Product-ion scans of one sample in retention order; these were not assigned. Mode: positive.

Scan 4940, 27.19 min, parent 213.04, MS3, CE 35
185.109 : 100%

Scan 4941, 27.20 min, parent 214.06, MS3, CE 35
185.127 : 11%, 186.140 : 100%

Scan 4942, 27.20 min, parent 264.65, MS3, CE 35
86.013 : 12%, 132.021 : 8%, 232.683 : 4%, 241.508 : 96%, 242.451 : 2%
255.731 : 100%, 256.781 : 3%

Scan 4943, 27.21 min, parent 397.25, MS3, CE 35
114.902 : 3%, 337.255 : 8%, 355.303 : 9%, 369.369 : 100%, 380.225 : 13%

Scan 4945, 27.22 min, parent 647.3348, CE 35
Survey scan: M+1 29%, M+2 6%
230.069 : 2%, 317.158 : 2%, 347.235 : 5%, 394.247 : 3%, 411.182 : 11%
429.205 : 14%, 430.335 : 10%, 448.316 : 26%, 480.282 : 4%, 481.225 : 4%
498.286 : 16%, 499.323 : 5%, 516.208 : 39%, 594.296 : 3%, 611.388 : 14%
612.459 : 8%, 629.351 : 100%, 630.461 : 9%

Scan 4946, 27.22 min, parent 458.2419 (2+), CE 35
203.053 : 19%, 225.113 : 3%, 242.099 : 9%, 302.209 : 2%, 356.352 : 2%
391.850 : 8%, 392.850 : 2%, 396.816 : 2%, 401.844 : 3%, 405.956 : 11%
440.750 : 8%, 441.480 : 3%, 449.536 : 31%, 472.312 : 5%, 614.373 : 6%
674.455 : 42%, 675.451 : 12%, 687.423 : 4%, 695.571 : 3%, 696.542 : 4%
713.427 : 100%, 714.516 : 27%, 785.409 : 2%, 802.416 : 7%

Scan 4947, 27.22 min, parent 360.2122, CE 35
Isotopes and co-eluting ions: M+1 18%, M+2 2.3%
148.036 : 9%, 185.063 : 15%, 186.126 : 6%, 213.036 : 100%, 214.042 : 47%

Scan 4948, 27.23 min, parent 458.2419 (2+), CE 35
203.097 : 30%, 204.192 : 3%, 225.130 : 3%, 242.123 : 7%, 302.232 : 4%
391.973 : 9%, 397.152 : 2%, 401.871 : 4%, 405.936 : 11%, 441.065 : 5%
449.531 : 38%, 450.422 : 5%, 472.406 : 6%, 614.400 : 6%, 674.379 : 46%
675.427 : 14%, 676.432 : 2%, 695.505 : 4%, 696.518 : 4%, 697.522 : 3%
713.446 : 100%, 714.499 : 35%, 715.518 : 6%, 802.446 : 5%, 803.621 : 2%

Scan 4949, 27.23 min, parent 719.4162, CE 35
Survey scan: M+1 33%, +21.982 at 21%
212.979 : 7%, 276.195 : 4%, 328.213 : 3%, 346.219 : 6%, 360.177 : 100%
443.133 : 3%, 457.253 : 2%, 474.201 : 22%, 500.867 : 2%, 520.344 : 9%
572.230 : 6%, 580.997 : 3%, 589.817 : 4%, 599.481 : 4%, 603.346 : 5%
612.514 : 3%, 621.362 : 38%, 628.313 : 2%, 630.481 : 8%, 646.237 : 4%
684.275 : 8%, 700.575 : 5%, 701.438 : 9%, 702.425 : 5%

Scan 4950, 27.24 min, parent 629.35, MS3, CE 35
222.207 : 6%, 266.093 : 7%, 282.175 : 3%, 299.380 : 4%, 311.122 : 5%
312.194 : 4%, 329.210 : 9%, 347.231 : 15%, 369.237 : 4%, 370.254 : 4%
394.331 : 4%, 411.292 : 8%, 412.220 : 6%, 413.338 : 9%, 429.167 : 7%
430.371 : 100%, 480.310 : 25%, 481.320 : 11%, 498.370 : 26%, 501.257 : 4%
516.189 : 4%, 567.582 : 4%, 576.392 : 3%, 585.304 : 8%, 593.413 : 4%
594.401 : 23%, 611.380 : 78%, 612.340 : 46%

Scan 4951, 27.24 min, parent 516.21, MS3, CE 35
199.115 : 4%, 216.144 : 8%, 230.154 : 5%, 266.090 : 3%, 299.116 : 6%
299.982 : 5%, 301.138 : 3%, 317.169 : 24%, 371.160 : 2%, 388.209 : 5%
405.036 : 3%, 462.243 : 3%, 480.126 : 10%, 481.443 : 8%, 498.382 : 100%
499.247 : 25%

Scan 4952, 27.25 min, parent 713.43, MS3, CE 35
353.399 : 4%, 355.053 : 4%, 452.370 : 5%, 454.145 : 13%, 455.392 : 3%
456.206 : 4%, 456.972 : 3%, 468.188 : 3%, 469.488 : 13%, 472.319 : 55%
484.433 : 3%, 499.613 : 4%, 547.413 : 4%, 565.559 : 6%, 566.431 : 3%
579.399 : 4%, 582.665 : 9%, 583.543 : 3%, 584.671 : 5%, 585.477 : 4%
600.371 : 10%, 660.479 : 6%, 668.207 : 9%, 677.331 : 9%, 678.547 : 25%
685.497 : 5%, 695.473 : 100%, 696.522 : 55%

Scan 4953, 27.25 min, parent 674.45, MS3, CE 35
240.226 : 4%, 241.324 : 6%, 258.153 : 22%, 302.323 : 3%, 307.947 : 3%
309.208 : 2%, 327.178 : 5%, 337.196 : 5%, 338.425 : 3%, 355.163 : 12%
373.181 : 3%, 391.419 : 4%, 408.295 : 3%, 408.920 : 2%, 426.324 : 6%
436.266 : 5%, 444.519 : 3%, 454.407 : 24%, 455.386 : 10%, 472.429 : 100%
569.285 : 8%, 656.501 : 19%

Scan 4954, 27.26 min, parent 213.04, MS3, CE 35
185.030 : 100%

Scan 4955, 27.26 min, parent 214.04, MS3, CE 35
185.071 : 14%, 186.112 : 100%

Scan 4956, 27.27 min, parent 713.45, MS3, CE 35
335.344 : 3%, 344.108 : 5%, 353.329 : 4%, 368.289 : 3%, 396.064 : 3%
414.257 : 3%, 454.542 : 5%, 457.367 : 5%, 469.320 : 10%, 472.419 : 46%
483.490 : 3%, 484.606 : 2%, 490.492 : 2%, 499.327 : 5%, 501.247 : 3%
580.432 : 3%, 583.187 : 6%, 584.444 : 3%, 585.352 : 11%, 600.488 : 3%
628.380 : 4%, 667.754 : 4%, 668.532 : 6%, 677.974 : 11%, 678.623 : 10%
685.353 : 4%, 695.478 : 100%, 696.502 : 28%

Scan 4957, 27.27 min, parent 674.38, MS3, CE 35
202.989 : 2%, 222.188 : 3%, 241.162 : 2%, 258.123 : 17%, 265.679 : 2%
285.985 : 3%, 309.345 : 3%, 339.207 : 3%, 355.154 : 2%, 356.789 : 3%
373.346 : 4%, 426.597 : 3%, 436.396 : 6%, 444.479 : 3%, 454.139 : 19%
455.435 : 4%, 472.420 : 100%, 569.611 : 3%, 656.406 : 17%

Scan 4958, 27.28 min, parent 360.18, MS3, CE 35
184.481 : 3%, 185.085 : 14%, 213.108 : 100%

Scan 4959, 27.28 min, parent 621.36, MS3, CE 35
216.932 : 76%, 276.160 : 31%, 281.246 : 36%, 300.411 : 71%, 314.938 : 14%
328.487 : 37%, 345.167 : 19%, 345.924 : 33%, 439.817 : 100%, 474.319 : 68%
603.246 : 39%, 604.579 : 63%

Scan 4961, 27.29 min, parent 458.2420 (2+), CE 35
203.090 : 23%, 225.022 : 2%, 242.108 : 6%, 302.243 : 4%, 391.936 : 7%
392.926 : 3%, 397.104 : 3%, 401.912 : 2%, 405.835 : 9%, 440.734 : 5%
441.394 : 2%, 449.551 : 34%, 450.440 : 3%, 472.337 : 4%, 614.471 : 6%
674.379 : 43%, 675.405 : 14%, 687.574 : 7%, 695.429 : 4%, 696.523 : 3%
697.517 : 3%, 713.407 : 100%, 714.494 : 24%, 785.410 : 3%, 802.451 : 6%

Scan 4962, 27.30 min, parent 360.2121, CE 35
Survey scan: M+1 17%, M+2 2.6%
148.024 : 8%, 185.045 : 14%, 186.099 : 5%, 213.021 : 100%, 214.048 : 28%

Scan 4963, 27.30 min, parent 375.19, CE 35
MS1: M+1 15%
132.051 : 2%, 226.124 : 2%, 244.170 : 5%, 339.136 : 7%, 340.095 : 10%
357.187 : 100%, 358.284 : 2%

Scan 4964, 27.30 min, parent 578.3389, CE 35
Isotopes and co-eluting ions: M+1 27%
230.204 : 4%, 247.129 : 4%, 316.063 : 12%, 334.057 : 4%, 359.947 : 14%
361.289 : 7%, 400.326 : 6%, 402.412 : 4%, 414.397 : 11%, 418.215 : 9%
426.235 : 10%, 427.326 : 5%, 444.364 : 31%, 445.461 : 6%, 446.245 : 4%
449.207 : 9%, 462.301 : 100%, 463.375 : 21%, 480.733 : 5%, 509.424 : 6%
520.508 : 11%, 529.622 : 31%, 533.426 : 6%, 545.222 : 6%, 559.333 : 42%
560.359 : 16%, 568.998 : 28%, 569.988 : 5%

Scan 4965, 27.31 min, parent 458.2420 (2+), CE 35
203.088 : 28%, 225.142 : 3%, 241.991 : 8%, 302.191 : 3%, 391.851 : 6%
397.378 : 3%, 405.959 : 17%, 414.829 : 2%, 440.737 : 6%, 449.555 : 30%
450.470 : 3%, 472.375 : 6%, 614.422 : 5%, 674.425 : 42%, 675.402 : 14%
695.402 : 3%, 696.564 : 4%, 697.512 : 3%, 713.438 : 100%, 714.438 : 34%
715.540 : 4%, 785.432 : 2%, 802.505 : 6%, 803.374 : 3%

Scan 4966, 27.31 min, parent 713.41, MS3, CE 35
257.276 : 4%, 258.144 : 7%, 280.386 : 3%, 344.223 : 6%, 355.049 : 5%
436.355 : 6%, 439.097 : 4%, 454.497 : 13%, 469.413 : 12%, 472.314 : 73%
484.228 : 3%, 499.521 : 5%, 580.418 : 3%, 582.494 : 4%, 583.354 : 5%
585.095 : 12%, 596.412 : 4%, 600.294 : 5%, 602.570 : 5%, 611.768 : 3%
628.427 : 12%, 650.424 : 5%, 667.298 : 4%, 668.466 : 9%, 677.569 : 8%
678.546 : 16%, 695.488 : 100%, 696.448 : 45%

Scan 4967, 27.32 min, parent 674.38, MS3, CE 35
227.028 : 2%, 240.986 : 4%, 258.175 : 14%, 274.486 : 2%, 302.129 : 5%
327.138 : 6%, 337.223 : 3%, 344.498 : 6%, 357.331 : 6%, 418.053 : 3%
426.172 : 10%, 427.588 : 3%, 436.361 : 6%, 444.389 : 8%, 454.251 : 12%
472.377 : 100%, 569.465 : 5%, 656.362 : 9%

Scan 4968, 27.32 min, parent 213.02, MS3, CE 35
86.081 : 6%, 185.102 : 100%

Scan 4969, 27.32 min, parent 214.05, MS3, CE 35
185.139 : 17%, 186.036 : 100%

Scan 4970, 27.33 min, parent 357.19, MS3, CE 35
132.048 : 25%, 226.035 : 20%, 294.166 : 9%, 311.107 : 10%, 312.186 : 4%
321.345 : 8%, 322.107 : 12%, 339.119 : 64%, 340.155 : 100%

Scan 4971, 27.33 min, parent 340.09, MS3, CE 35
294.255 : 48%, 305.189 : 3%, 311.984 : 16%, 321.760 : 100%

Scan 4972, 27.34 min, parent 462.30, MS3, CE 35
212.107 : 4%, 213.288 : 6%, 230.227 : 31%, 315.601 : 11%, 343.439 : 25%
361.257 : 12%, 373.892 : 11%, 389.199 : 3%, 396.531 : 2%, 400.185 : 11%
414.391 : 11%, 418.287 : 7%, 426.232 : 14%, 444.450 : 100%, 445.426 : 3%

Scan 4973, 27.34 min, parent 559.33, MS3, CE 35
244.215 : 14%, 348.113 : 52%, 369.291 : 64%, 384.019 : 27%, 394.453 : 28%
395.418 : 11%, 413.353 : 22%, 431.358 : 39%, 444.368 : 30%, 446.198 : 30%
515.776 : 9%, 523.526 : 100%, 541.382 : 83%, 551.744 : 15%

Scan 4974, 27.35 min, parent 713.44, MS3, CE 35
257.266 : 3%, 258.205 : 5%, 344.132 : 5%, 368.100 : 3%, 426.448 : 3%
444.585 : 4%, 454.351 : 12%, 455.427 : 3%, 469.417 : 14%, 472.441 : 59%
484.340 : 7%, 551.348 : 10%, 565.500 : 3%, 567.296 : 4%, 579.326 : 5%
583.183 : 9%, 584.417 : 3%, 585.440 : 7%, 596.624 : 4%, 600.488 : 7%
660.592 : 7%, 667.606 : 4%, 668.411 : 14%, 677.745 : 6%, 678.513 : 17%
685.458 : 3%, 695.461 : 100%, 696.560 : 52%

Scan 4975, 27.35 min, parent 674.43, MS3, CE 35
198.197 : 10%, 204.284 : 4%, 222.131 : 5%, 240.957 : 6%, 258.094 : 7%
326.032 : 3%, 355.238 : 7%, 356.322 : 6%, 373.274 : 11%, 393.753 : 5%
423.136 : 5%, 435.821 : 2%, 444.506 : 14%, 454.014 : 10%, 454.615 : 6%
472.303 : 100%, 528.318 : 3%, 569.664 : 5%, 656.591 : 21%

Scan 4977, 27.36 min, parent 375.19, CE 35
131.945 : 2%, 244.050 : 6%, 339.076 : 8%, 340.186 : 12%, 357.125 : 100%
358.123 : 3%

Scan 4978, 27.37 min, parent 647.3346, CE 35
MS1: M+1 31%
229.975 : 4%, 329.305 : 5%, 347.206 : 8%, 348.263 : 3%, 394.294 : 4%
395.250 : 4%, 411.197 : 15%, 412.251 : 8%, 413.239 : 3%, 429.226 : 14%
430.290 : 15%, 431.372 : 8%, 448.322 : 26%, 449.335 : 13%, 481.243 : 3%
482.209 : 3%, 498.310 : 21%, 499.305 : 12%, 516.278 : 37%, 517.392 : 25%
594.327 : 4%, 595.277 : 4%, 611.412 : 13%, 612.434 : 20%, 613.457 : 7%
629.357 : 76%, 630.375 : 100%, 631.311 : 8%

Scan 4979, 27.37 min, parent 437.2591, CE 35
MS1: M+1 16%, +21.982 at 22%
183.128 : 3%, 200.173 : 3%, 201.088 : 11%, 219.084 : 100%, 226.209 : 3%
228.215 : 3%, 266.056 : 2%, 271.056 : 4%, 289.162 : 2%, 290.319 : 3%
308.234 : 13%, 322.299 : 13%, 342.854 : 3%, 349.325 : 10%, 356.813 : 5%
363.037 : 7%, 377.997 : 3%, 383.455 : 5%, 392.329 : 6%, 398.760 : 4%
400.908 : 2%, 414.081 : 8%, 416.737 : 10%, 419.293 : 66%, 420.251 : 23%
427.287 : 17%, 428.003 : 17%

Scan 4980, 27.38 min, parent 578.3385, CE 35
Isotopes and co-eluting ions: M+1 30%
334.207 : 6%, 347.351 : 9%, 357.685 : 5%, 360.091 : 21%, 398.389 : 5%
400.253 : 7%, 414.327 : 18%, 415.298 : 8%, 418.758 : 6%, 426.258 : 6%
444.322 : 32%, 445.404 : 11%, 462.277 : 100%, 463.299 : 18%, 490.215 : 9%
498.196 : 10%, 509.510 : 14%, 520.330 : 6%, 529.690 : 64%, 532.004 : 17%
542.484 : 10%, 555.188 : 6%, 558.162 : 6%, 559.654 : 26%, 560.374 : 32%
563.757 : 11%, 569.333 : 46%, 570.287 : 6%

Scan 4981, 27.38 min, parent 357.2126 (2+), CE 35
199.066 : 18%, 227.097 : 34%, 243.322 : 3%, 244.222 : 3%, 348.697 : 4%
373.319 : 2%, 487.337 : 100%, 488.407 : 11%, 600.383 : 13%

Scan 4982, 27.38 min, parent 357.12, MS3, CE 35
132.034 : 25%, 226.044 : 28%, 294.159 : 12%, 311.028 : 13%, 311.995 : 6%
321.833 : 28%, 339.093 : 87%, 340.128 : 100%

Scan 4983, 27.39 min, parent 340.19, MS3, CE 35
221.367 : 11%, 294.119 : 84%, 311.899 : 32%, 321.672 : 100%

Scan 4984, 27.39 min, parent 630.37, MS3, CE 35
222.248 : 3%, 266.143 : 15%, 267.240 : 4%, 283.175 : 3%, 312.189 : 7%
329.224 : 4%, 347.296 : 8%, 367.163 : 4%, 370.359 : 7%, 394.352 : 4%
411.164 : 7%, 412.298 : 7%, 413.223 : 6%, 414.340 : 5%, 430.279 : 67%
431.346 : 45%, 452.195 : 3%, 453.370 : 3%, 480.231 : 19%, 481.302 : 21%
498.408 : 11%, 499.373 : 11%, 586.498 : 3%, 594.357 : 21%, 595.436 : 18%
611.421 : 33%, 612.385 : 100%, 613.463 : 31%

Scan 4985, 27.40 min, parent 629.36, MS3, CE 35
294.859 : 6%, 317.411 : 10%, 321.121 : 17%, 329.182 : 9%, 329.893 : 5%
428.122 : 9%, 430.248 : 83%, 430.853 : 3%, 434.446 : 5%, 438.308 : 10%
480.178 : 6%, 498.723 : 2%, 523.124 : 5%, 567.380 : 11%, 576.455 : 6%
585.547 : 9%, 593.918 : 29%, 595.496 : 3%, 611.308 : 30%, 612.450 : 100%

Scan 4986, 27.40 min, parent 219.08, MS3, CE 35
132.012 : 11%, 173.152 : 79%, 201.039 : 100%

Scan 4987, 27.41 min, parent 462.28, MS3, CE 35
222.444 : 39%, 230.177 : 53%, 231.010 : 34%, 317.193 : 30%, 343.288 : 23%
357.002 : 25%, 374.196 : 23%, 414.316 : 15%, 426.628 : 18%, 444.283 : 100%

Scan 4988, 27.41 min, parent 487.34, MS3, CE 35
167.191 : 3%, 184.016 : 5%, 191.124 : 2%, 198.095 : 8%, 208.154 : 9%
209.028 : 38%, 225.146 : 37%, 226.085 : 92%, 243.178 : 100%, 245.166 : 81%
246.109 : 2%, 340.284 : 4%, 373.454 : 5%, 409.352 : 3%, 452.420 : 5%
470.187 : 68%

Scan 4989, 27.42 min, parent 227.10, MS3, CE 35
199.017 : 100%

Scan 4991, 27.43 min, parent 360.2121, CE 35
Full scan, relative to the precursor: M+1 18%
148.090 : 8%, 185.046 : 16%, 213.006 : 100%

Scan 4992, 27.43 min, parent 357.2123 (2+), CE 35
199.021 : 15%, 227.017 : 31%, 348.650 : 2%, 487.321 : 100%, 488.345 : 11%
600.368 : 12%

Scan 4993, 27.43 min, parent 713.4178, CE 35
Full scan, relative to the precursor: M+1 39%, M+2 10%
209.197 : 4%, 224.841 : 7%, 226.089 : 34%, 227.086 : 23%, 227.886 : 2%
243.093 : 74%, 341.167 : 80%, 341.769 : 2%, 349.288 : 4%, 356.332 : 5%
366.193 : 2%, 367.354 : 27%, 373.329 : 12%, 451.399 : 29%, 452.306 : 44%
469.350 : 100%, 487.377 : 13%, 495.355 : 7%, 548.429 : 17%, 566.407 : 11%
583.146 : 5%, 584.372 : 4%, 590.516 : 9%, 600.327 : 9%, 610.568 : 2%
611.601 : 2%, 695.545 : 23%, 696.478 : 33%

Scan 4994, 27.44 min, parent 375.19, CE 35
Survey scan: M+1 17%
132.031 : 2%, 226.090 : 2%, 244.149 : 6%, 339.089 : 7%, 340.086 : 12%
357.123 : 100%, 358.206 : 3%

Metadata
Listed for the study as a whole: food metagenome, blank sample
Instrument: LTQ-FT (Thermo Fisher Scientific)
Sample: food: Cheeses (processed); organism: food metagenome
Dataset: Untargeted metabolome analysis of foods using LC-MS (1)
